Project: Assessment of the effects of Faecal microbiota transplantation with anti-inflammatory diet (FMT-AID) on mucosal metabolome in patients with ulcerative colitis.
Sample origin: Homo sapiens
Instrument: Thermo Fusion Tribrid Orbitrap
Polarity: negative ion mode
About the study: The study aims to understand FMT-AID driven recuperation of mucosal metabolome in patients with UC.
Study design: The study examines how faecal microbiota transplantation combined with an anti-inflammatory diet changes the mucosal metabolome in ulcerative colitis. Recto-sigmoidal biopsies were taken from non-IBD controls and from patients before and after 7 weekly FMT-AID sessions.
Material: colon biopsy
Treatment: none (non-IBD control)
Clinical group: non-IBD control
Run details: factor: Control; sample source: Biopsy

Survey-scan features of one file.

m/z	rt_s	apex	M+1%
224.9993	7	6.2e3	-
138.8600	8	8.3e3	-
85.0293	8	6.7e3	-
281.9143	8	5.5e3	-
273.0019	10	8.6e3	-
199.0013	10	6.6e3	-
264.0127	10	5.8e3	-
189.8890	12	5.1e3	-
379.8210	14	9.8e3	-
340.8598	14	6.5e3	-
106.0192	14	5.9e3	-
85.9464	14	5.6e3	-
193.9267	14	5.2e3	-
322.8869	15	2.4e4	-
328.9038	15	2.3e4	-
174.9263	15	1.9e4	-
198.8853	15	1.7e4	-
116.9258	15	1.3e4	-
324.8824	15	1.1e4	-
130.9364	15	1.1e4	-
196.9219	15	1.1e4	-
490.8176	15	1.0e4	-
433.8714	15	1.0e4	-
112.0039	15	8.8e3	-
283.9295	15	8.7e3	-
150.9344	15	8.7e3	-
171.9317	15	7.0e3	-
171.9469	15	7.0e3	-
237.0617	15	5.9e3	-
154.8953	15	5.8e3	-
150.9162	15	5.0e3	-
205.9359	17	4.0e4	-
91.0016	17	3.1e4	-
163.8973	17	3.1e4	-
119.9074	17	2.0e4	-
268.8685	17	1.1e4	-
443.8657	17	9.9e3	-
165.8943	17	9.2e3	-
267.8482	17	8.6e3	-
287.9056	17	8.5e3	-
